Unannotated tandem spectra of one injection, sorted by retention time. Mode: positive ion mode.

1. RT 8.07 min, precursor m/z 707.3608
strong (>30%): 707.361
medium (5-30%): 705.412
weak (<5%): 587.407 606.421

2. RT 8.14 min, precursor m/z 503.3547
strong (>30%): 503.354
medium (5-30%): 379.157 433.198 434.190 451.203
weak (<5%): 397.174 415.185 416.187

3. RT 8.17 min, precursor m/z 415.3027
strong (>30%): 415.302
medium (5-30%): 354.336 413.191
weak (<5%): 309.274 355.334

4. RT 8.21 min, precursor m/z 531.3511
strong (>30%): 531.350
weak (<5%): 331.174 529.319

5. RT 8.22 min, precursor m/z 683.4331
strong (>30%): 683.433

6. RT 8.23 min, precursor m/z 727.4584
strong (>30%): 727.458

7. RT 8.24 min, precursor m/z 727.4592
strong (>30%): 727.460

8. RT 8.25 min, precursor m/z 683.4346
strong (>30%): 683.434

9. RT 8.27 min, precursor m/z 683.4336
strong (>30%): 683.433
weak (<5%): 597.327

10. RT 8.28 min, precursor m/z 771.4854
strong (>30%): 771.487

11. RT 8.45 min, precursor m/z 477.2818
strong (>30%): 477.281
medium (5-30%): 475.301
weak (<5%): 175.024 351.143 379.161 419.273 420.282 433.192 434.255

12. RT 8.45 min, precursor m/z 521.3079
strong (>30%): 521.310
medium (5-30%): 169.048 385.176 443.342 451.168 463.303 518.369 519.328

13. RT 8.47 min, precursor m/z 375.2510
strong (>30%): 375.252
medium (5-30%): 249.107 284.267 310.352

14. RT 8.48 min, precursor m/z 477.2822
strong (>30%): 477.281
medium (5-30%): 397.175 419.276 433.190 434.260 449.283 474.350 475.317 475.352

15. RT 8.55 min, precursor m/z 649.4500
strong (>30%): 649.448

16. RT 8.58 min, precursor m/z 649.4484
strong (>30%): 649.448

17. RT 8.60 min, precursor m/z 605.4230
strong (>30%): 605.422
weak (<5%): 165.090

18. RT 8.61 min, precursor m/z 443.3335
strong (>30%): 443.334
medium (5-30%): 323.293 441.320

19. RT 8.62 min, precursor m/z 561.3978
strong (>30%): 561.397

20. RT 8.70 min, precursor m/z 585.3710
strong (>30%): 585.369
medium (5-30%): 133.088 144.077
weak (<5%): 166.090 177.113 188.101 289.168 333.187 582.857

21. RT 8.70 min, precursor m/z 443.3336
strong (>30%): 443.334
medium (5-30%): 309.280
weak (<5%): 310.284 324.323 441.317

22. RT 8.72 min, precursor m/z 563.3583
strong (>30%): 563.357
medium (5-30%): 561.394
weak (<5%): 133.087 144.078 165.089 166.091 177.113 188.102 261.223 333.189 377.215 560.349 560.859

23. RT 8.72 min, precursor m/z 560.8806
strong (>30%): 133.086 144.077 177.112 221.138 261.222 289.161 333.188 377.218
medium (5-30%): 165.092 166.092 403.240

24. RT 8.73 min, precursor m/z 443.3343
strong (>30%): 443.335
medium (5-30%): 309.280
weak (<5%): 296.329 310.280

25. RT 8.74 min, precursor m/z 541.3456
strong (>30%): 541.345
medium (5-30%): 133.087
weak (<5%): 144.077 177.114 188.103 221.137 331.170 333.191 334.198 340.321 377.213 421.240 538.335 538.838

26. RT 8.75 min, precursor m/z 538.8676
strong (>30%): 133.086 144.078 155.101 166.091 177.113 183.214 221.136 333.186 340.312 377.217 378.217 413.286 419.225 421.236 525.283

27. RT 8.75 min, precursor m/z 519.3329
strong (>30%): 519.333
medium (5-30%): 517.371
weak (<5%): 133.086 144.080 162.990 166.089 177.113 221.142 333.187 359.209 377.215 413.295 419.209 516.323 516.827

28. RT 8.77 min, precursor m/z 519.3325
strong (>30%): 519.332
medium (5-30%): 133.086 517.367
weak (<5%): 144.076 166.090 177.114 188.101 199.096 287.144 289.159 333.191 375.218 377.213 419.223 435.215 516.332 516.820

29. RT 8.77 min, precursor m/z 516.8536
strong (>30%): 133.087 144.077 166.091 177.113 187.136 188.102 221.141 287.149 333.188 377.215
medium (5-30%): 277.099 289.164 305.160 375.199 378.218 419.225 507.280

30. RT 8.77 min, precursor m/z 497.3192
strong (>30%): 497.319
weak (<5%): 133.086 144.077 166.092 177.113 188.102 289.163 333.190 334.187 375.203 377.217 427.214 443.291 481.267 494.310 494.816 495.314

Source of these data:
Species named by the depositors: Homo sapiens
Mass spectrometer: maXis
Material: child mattress dust
Health: no asthma
Data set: Mattress Dust
